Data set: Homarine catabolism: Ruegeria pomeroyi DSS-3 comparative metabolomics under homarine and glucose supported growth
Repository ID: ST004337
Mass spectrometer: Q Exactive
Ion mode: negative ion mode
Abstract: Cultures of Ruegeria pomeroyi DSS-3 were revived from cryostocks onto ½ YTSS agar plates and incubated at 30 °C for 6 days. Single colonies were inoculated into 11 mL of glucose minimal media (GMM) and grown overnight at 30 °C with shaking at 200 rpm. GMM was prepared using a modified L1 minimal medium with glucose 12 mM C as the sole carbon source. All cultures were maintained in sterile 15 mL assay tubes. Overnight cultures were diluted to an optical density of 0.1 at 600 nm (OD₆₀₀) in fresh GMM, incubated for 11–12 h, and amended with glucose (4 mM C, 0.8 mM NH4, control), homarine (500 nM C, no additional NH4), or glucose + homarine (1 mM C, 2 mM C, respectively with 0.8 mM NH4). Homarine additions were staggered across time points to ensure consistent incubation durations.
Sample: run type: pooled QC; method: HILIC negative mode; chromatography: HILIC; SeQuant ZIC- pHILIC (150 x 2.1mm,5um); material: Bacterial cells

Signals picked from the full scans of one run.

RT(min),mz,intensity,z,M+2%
14.36,75.0074,2.0e5,-,-
14.36,195.9051,3.0e5,1,-
14.36,166.9741,6.0e4,-,-
14.37,192.9106,1.1e5,-,-
14.37,61.0166,6.0e4,-,-
14.37,118.9257,1.4e5,-,-
14.37,111.0075,8.7e4,-,-
14.37,196.9027,8.6e4,-,-
14.38,96.9761,1.6e5,-,-
14.38,122.0347,8.9e4,-,-
14.39,61.0169,1.1e5,-,-
14.39,161.9126,8.1e4,-,-
14.42,95.9789,2.3e5,-,-
14.42,96.9761,1.7e5,-,-
14.42,166.0534,7.9e4,-,-
14.42,158.9335,6.6e4,-,-
14.43,78.9577,7.7e4,-,-
14.45,91.0289,3.3e5,1,-
14.45,145.0509,2.9e5,-,-
14.45,92.0241,1.9e5,-,-
14.45,136.0505,1.9e5,-,-
14.45,120.0555,1.8e5,-,-
14.45,148.0506,1.6e5,-,-
14.45,134.0348,1.5e5,-,-
14.45,118.0398,1.5e5,-,-
14.45,131.0352,1.5e5,-,-
14.45,121.0508,1.5e5,-,-
14.45,105.0445,1.4e5,-,-
14.45,163.0616,1.4e5,-,-
14.45,122.0348,1.4e5,-,-
14.45,130.0399,1.3e5,-,-
14.45,123.0552,1.3e5,-,-
14.45,157.0509,1.2e5,-,-
14.45,133.0508,1.2e5,-,-
14.45,171.0668,1.2e5,-,-
14.45,150.0663,1.1e5,-,-
14.45,175.0617,9.4e4,-,-
14.45,121.0395,8.4e4,-,-
14.45,159.0667,8.2e4,-,-
14.45,186.0777,7.2e4,-,-
14.45,147.0666,7.2e4,-,-
14.45,93.0081,7.1e4,-,-
14.45,162.0664,7.0e4,-,-
14.45,108.0190,7.0e4,-,-
14.45,189.0774,6.4e4,-,-
14.45,144.0556,6.3e4,-,-
14.45,146.0448,2.1e5,-,-
14.45,135.8936,1.8e5,-,-
14.45,179.8818,1.3e5,-,-
14.45,174.9365,1.3e5,-,-
14.45,102.0548,8.9e4,-,-
14.45,79.9560,6.8e4,-,-
14.45,90.0085,6.7e4,-,-
14.46,66.0085,7.8e4,-,-
14.46,96.9683,3.2e5,-,-
14.46,166.0534,1.0e5,-,-
14.46,133.0131,7.2e4,-,-
14.46,196.9226,6.4e4,-,-
14.46,61.0010,6.0e4,-,-
14.47,61.0167,1.4e5,-,-
14.48,95.9789,2.4e5,-,-
14.48,96.9761,1.7e5,-,-
14.48,100.9843,9.4e4,-,-
14.51,96.9761,1.8e5,-,-
14.51,61.0166,1.1e5,-,-
14.51,75.0075,2.3e5,-,-
14.51,273.8830,6.4e4,-,-
14.52,122.0348,8.9e4,-,-
14.53,136.8905,3.7e5,-,-
14.53,194.9266,2.3e5,-,-
14.53,146.0448,1.5e5,-,-
14.53,135.8936,1.3e5,-,-
14.53,132.8990,5.9e4,-,-
14.55,90.9700,2.1e5,-,-
14.55,124.0504,7.0e4,-,-
14.56,61.0167,2.2e5,-,-
14.57,95.9789,2.5e5,-,-
14.57,61.0171,1.6e5,-,-
14.58,98.9478,1.1e5,-,-
14.60,173.0083,6.9e4,-,-
14.61,272.8831,2.9e5,-,-
14.61,114.9328,2.4e5,-,-
14.63,91.0289,1.8e5,-,-
14.63,96.9761,1.6e5,-,-
14.63,88.0027,9.9e4,-,-
14.63,109.0395,3.2e5,-,-
14.63,134.0348,8.8e4,-,-
14.65,132.0556,2.2e5,-,-
14.65,61.0165,8.5e4,-,-
14.65,122.0347,8.1e4,-,-
14.65,88.9867,7.1e4,-,-
14.66,96.9761,1.5e5,-,-
14.67,122.0348,8.4e4,-,-
14.69,61.0166,1.0e5,-,-
14.70,235.9531,1.2e5,-,-
14.71,109.0758,6.9e4,-,-
14.72,96.9761,1.5e5,-,-
14.75,109.0395,3.8e5,-,-
14.75,86.0234,1.2e5,-,-
14.76,118.9408,1.8e5,-,-
14.76,61.0163,7.0e4,-,-
14.77,61.0170,1.0e5,-,-
14.80,122.0347,6.6e4,-,-
14.81,100.9843,9.3e4,-,-
14.81,175.0239,1.3e5,1,-
14.85,90.9700,2.3e5,-,-
14.85,61.0166,1.2e5,-,-
14.85,122.0347,5.9e4,-,-
14.86,61.0170,7.4e4,-,-
14.87,240.8703,6.4e4,-,-
14.88,109.0394,3.7e5,-,-
14.88,107.0350,3.6e5,-,-
14.88,91.0289,2.1e5,-,-
14.88,96.9761,1.5e5,-,-
14.88,122.0347,8.3e4,-,-
14.90,132.0556,2.4e5,-,-
14.90,122.0347,8.0e4,-,-
14.92,61.0166,7.8e4,-,-
14.93,95.9789,2.2e5,-,-
14.93,96.9761,1.5e5,-,-
14.95,122.0347,6.0e4,-,-
14.97,122.0347,6.9e4,-,-
14.98,107.0350,2.9e5,-,-
14.99,95.9788,2.2e5,-,-
14.99,61.0164,8.7e4,-,-
15.01,214.0803,6.0e4,-,-
15.01,122.0347,7.4e4,-,-
15.02,118.9408,1.4e5,-,-
15.03,75.0074,1.9e5,-,-
15.06,61.0165,1.3e5,-,-
15.06,122.0347,9.3e4,-,-
15.07,61.0169,2.0e5,-,-
15.07,100.9843,9.1e4,-,-
15.07,96.9683,2.2e5,-,-
15.07,75.0075,1.8e5,-,-
15.07,96.9761,1.6e5,-,-
15.08,61.0173,1.5e5,-,-
15.10,134.8935,3.8e5,-,-
15.10,136.8905,1.4e5,-,-
15.10,132.0555,2.9e5,-,-
15.13,86.0234,1.2e5,-,-
15.14,61.0166,9.4e4,-,-
15.18,61.0174,6.3e4,-,-
15.20,100.9843,1.0e5,-,-
15.21,214.0811,8.1e4,-,-
15.21,114.0184,5.9e4,-,-
15.22,91.0288,2.5e5,-,-
15.22,148.0505,1.2e5,-,-
15.23,61.0167,1.2e5,-,-
15.24,95.9789,2.2e5,-,-
15.24,96.9683,1.9e5,-,-
15.24,96.9761,1.5e5,-,-
15.24,98.9477,1.1e5,-,-
15.24,120.0555,1.3e5,-,-
15.25,61.0169,9.3e4,-,-
15.27,107.0431,8.6e4,-,-
15.29,132.0556,3.1e5,-,-
15.29,91.0289,2.6e5,-,-
15.29,65.0132,1.8e5,-,-
15.29,136.0505,1.7e5,-,-
15.29,148.0506,1.5e5,-,-
15.29,122.0348,1.4e5,-,-
15.29,131.0352,1.2e5,-,-
15.29,124.0504,1.2e5,-,-
15.29,134.0348,1.1e5,-,-
15.29,66.0084,9.0e4,-,-
15.29,107.0238,8.1e4,-,-
15.29,65.9972,7.1e4,-,-
15.29,108.0191,7.0e4,-,-
15.29,111.0551,6.8e4,-,-
15.29,97.0394,6.7e4,-,-
15.29,61.0170,6.6e4,-,-
15.29,149.0458,6.2e4,-,-
15.29,90.0085,6.1e4,-,-
15.31,91.0289,2.2e5,-,-
15.31,81.0445,3.4e5,-,-
15.33,61.0171,6.6e4,-,-
15.33,109.0394,3.4e5,-,-
15.34,122.0347,8.9e4,-,-
15.36,61.0162,1.2e5,-,-
15.37,146.0448,3.1e5,-,-
15.37,98.9546,2.8e5,-,-
15.37,75.0075,1.8e5,-,-
15.37,135.8936,1.7e5,-,-
15.37,216.9088,1.5e5,-,-
15.37,102.0548,7.9e4,-,-
15.37,95.9831,6.3e4,-,-
15.39,61.0165,2.1e5,-,-
15.40,61.0175,1.8e5,-,-
15.41,61.0167,2.1e5,-,-
15.42,61.0169,1.3e5,-,-
15.42,96.9761,1.4e5,-,-
15.45,81.0445,3.8e5,-,-
15.45,91.0288,2.3e5,-,-
15.45,61.0006,1.4e5,-,-
15.45,122.0347,1.1e5,-,-
15.47,95.9789,2.3e5,-,-
15.47,96.9761,1.5e5,-,-
15.47,75.0075,2.2e5,-,-
15.47,61.0168,1.0e5,-,-
15.48,61.1153,6.5e4,-,-
15.48,141.0001,8.7e4,-,-
15.49,61.0359,6.3e4,-,-
15.50,96.9761,1.4e5,-,-
15.51,90.9700,2.6e5,-,-
15.51,61.0171,8.4e4,-,-
15.51,154.9463,1.8e5,-,-
15.52,214.0800,1.2e5,1,-
15.52,100.9843,1.1e5,-,-
15.52,81.0445,3.4e5,-,-
15.52,134.0348,9.8e4,-,-
15.53,73.0282,6.3e4,-,-
15.54,87.0438,7.5e4,-,-
15.55,68.0129,1.8e5,-,-
15.55,61.0164,7.7e4,-,-
15.55,61.0168,8.9e4,-,-
15.56,141.0001,7.5e4,-,-
15.56,92.0492,7.1e4,-,-
15.57,76.9687,3.7e5,-,-
15.58,81.0445,3.2e5,-,-
15.60,61.0169,1.1e5,-,-
15.61,143.9145,1.6e5,-,-
15.61,101.0595,7.7e4,-,-
15.63,61.0164,1.1e5,-,-
15.64,122.0347,8.6e4,-,-
15.68,91.0207,9.8e4,-,-
15.69,101.0595,7.4e4,-,-
15.70,81.0445,3.3e5,-,-
15.73,61.0166,1.3e5,-,-
15.74,76.9687,3.7e5,-,-
15.75,61.0168,1.1e5,-,-
15.75,107.0353,3.6e5,1,-
15.75,110.0347,8.6e4,-,-
15.76,109.0394,4.0e5,-,-
15.76,81.0445,3.6e5,-,-
15.76,91.0288,2.5e5,-,-
15.76,145.0509,2.1e5,1,-
15.76,136.0504,1.5e5,-,-
15.76,120.0555,1.2e5,-,-
15.76,122.0348,1.1e5,-,-
15.76,134.0348,1.1e5,-,-
15.76,123.0551,1.0e5,-,-
15.76,131.0352,9.8e4,-,-
15.76,130.0399,8.4e4,-,-
15.76,107.0238,8.1e4,-,-
15.76,66.0084,7.5e4,-,-
15.76,65.9972,6.8e4,-,-
15.76,175.0617,6.2e4,-,-
15.78,101.0595,6.4e4,-,-
15.81,173.9565,7.1e4,-,-
15.81,61.0173,6.4e4,-,-
15.82,90.9700,2.7e5,-,-
15.83,95.9789,2.1e5,-,-
15.85,90.9700,2.5e5,-,-
15.85,122.0347,7.6e4,-,-
15.86,81.0445,3.3e5,-,-
15.89,134.0348,1.1e5,-,-
15.89,122.0347,9.0e4,-,-
15.90,61.0165,1.5e5,-,-
15.92,61.0170,1.1e5,-,-
15.92,194.9391,6.6e4,-,-
15.93,61.0172,1.1e5,-,-
15.94,130.0399,9.0e4,-,-
15.94,101.0595,7.1e4,-,-
15.95,88.0027,7.4e4,-,-
15.98,83.0238,4.0e5,-,-
15.98,109.0394,3.9e5,-,-
15.98,66.0084,6.0e4,-,-
15.99,90.9700,2.7e5,-,-
15.99,61.0173,1.2e5,-,-
16.00,61.0166,1.4e5,-,-
16.02,98.9477,1.0e5,-,-
16.04,162.9590,8.7e4,-,-
16.06,76.9687,3.2e5,-,-
16.06,90.9700,2.5e5,-,-
16.07,132.0555,2.7e5,-,-
16.07,96.9761,1.3e5,-,-
16.07,98.0234,1.1e5,-,-
16.07,118.0398,8.1e4,-,-
16.08,81.0445,3.1e5,-,-
16.08,107.0353,2.6e5,1,-
16.08,61.0164,1.6e5,-,-
16.08,90.9700,2.6e5,-,-
16.09,61.0170,1.7e5,-,-
16.10,90.9700,2.9e5,-,-
16.10,100.9843,1.1e5,-,-
16.13,109.0394,4.0e5,-,-
16.13,122.0347,8.9e4,-,-
16.13,66.0084,7.3e4,-,-
16.13,175.0616,6.1e4,-,-
16.13,90.0085,5.9e4,-,-
16.14,95.9789,2.0e5,-,-
16.14,61.0164,7.3e4,-,-
16.16,96.9761,1.4e5,-,-
16.16,61.0172,9.4e4,-,-
16.19,61.0164,9.8e4,-,-
16.21,96.9761,1.4e5,-,-
16.21,165.0183,7.0e4,-,-
16.21,118.0398,6.9e4,-,-
16.24,109.0394,3.7e5,-,-
16.24,120.0555,9.7e4,-,-
16.24,122.0347,9.4e4,-,-
16.24,209.0085,1.3e5,-,-
16.25,61.0166,1.2e5,-,-
16.28,90.9700,2.6e5,-,-
16.29,96.9683,1.7e5,-,-
16.29,122.0347,7.3e4,-,-
16.32,134.8935,3.9e5,-,-
16.32,99.9245,2.2e5,-,-
16.32,118.9408,1.4e5,-,-
16.32,136.8906,1.2e5,-,-
16.32,146.0448,1.2e5,-,-
16.32,61.0006,8.8e4,-,-
16.32,98.9546,8.4e4,-,-
16.32,102.0548,6.9e4,-,-
16.34,81.0445,3.0e5,-,-
16.34,61.0165,1.2e5,-,-
16.36,75.0075,1.6e5,-,-
16.38,61.0167,1.4e5,-,-
16.38,146.9649,1.5e5,-,-
16.39,61.0171,1.4e5,-,-
16.40,81.0445,3.0e5,-,-
16.40,61.0169,1.7e5,-,-
16.40,91.0288,1.5e5,-,-
16.40,99.9245,1.9e5,-,-
16.40,100.9843,9.9e4,-,-
16.42,101.0231,6.7e4,-,-
16.43,132.0555,1.7e5,-,-
16.44,61.0164,7.8e4,-,-
16.44,118.9257,8.1e4,-,-
16.45,166.0534,7.7e4,-,-
16.49,90.9700,2.9e5,-,-
16.50,109.0394,3.0e5,-,-
16.50,61.0165,1.9e5,-,-
16.50,122.0347,6.5e4,-,-
16.54,132.0555,2.0e5,1,-
16.54,214.0808,6.6e4,-,-
16.54,81.0445,3.0e5,-,-
16.54,86.0234,1.0e5,-,-
16.56,61.0171,2.2e5,-,-
16.56,96.9761,1.2e5,-,-
16.61,132.0556,1.7e5,-,-
16.66,61.0162,6.2e4,-,-
16.67,122.0347,8.5e4,-,-
16.67,61.0166,1.1e5,-,-
16.69,76.9687,3.0e5,-,-
16.70,120.0555,8.4e4,-,-
16.71,122.0348,6.6e4,-,-
16.71,61.0173,9.5e4,-,-
16.71,90.9700,3.1e5,-,-
16.73,132.0555,3.2e5,-,-
16.73,118.0398,9.5e4,-,-
16.73,111.0551,6.0e4,-,-
16.74,133.0508,8.9e4,-,-
16.74,100.9843,9.5e4,-,-
16.75,98.9477,8.4e4,-,-
16.76,96.9761,1.2e5,-,-
16.77,105.0445,1.3e5,-,-
16.79,61.0168,8.5e4,-,-
16.80,91.0288,2.5e5,-,-
16.83,101.0595,6.5e4,-,-
16.84,61.0165,1.2e5,-,-
16.85,61.0173,1.1e5,-,-
16.86,61.0006,8.5e4,-,-
16.86,136.0505,1.4e5,-,-
16.88,122.0347,1.3e5,-,-
16.89,118.0398,1.3e5,-,-
16.89,100.9843,1.0e5,-,-
16.89,122.9663,7.7e4,-,-
16.90,99.9245,1.7e5,-,-
16.92,108.0190,7.4e4,-,-
16.92,138.0661,6.6e4,-,-
16.93,132.0555,3.5e5,-,-
16.93,136.0504,1.6e5,1,-
16.93,66.0084,8.6e4,-,-
16.93,91.0288,3.0e5,-,-
16.93,148.0505,1.8e5,-,-
16.93,123.0551,1.2e5,-,-
16.93,214.0800,7.3e4,-,-
16.94,120.0555,1.6e5,-,-
16.94,80.9639,1.4e5,-,-
16.94,61.0167,1.0e5,-,-
16.95,61.0170,6.9e4,-,-
16.96,111.0551,8.2e4,-,-
16.98,90.9700,3.0e5,-,-
17.00,122.0347,1.4e5,-,-
17.00,108.0190,7.2e4,-,-
17.01,117.9274,2.2e5,-,-
17.01,61.0172,6.9e4,-,-
17.02,61.0166,9.6e4,-,-
17.03,90.9700,2.9e5,-,-
17.03,82.0285,2.0e5,-,-
17.03,92.0241,1.8e5,-,-
17.03,107.0238,1.1e5,-,-
17.03,92.0492,6.0e4,-,-
17.05,136.0505,1.8e5,-,-
17.05,107.0431,1.0e5,-,-
17.05,121.0395,7.4e4,-,-
17.10,82.0397,1.3e5,-,-
17.11,61.0164,1.0e5,-,-
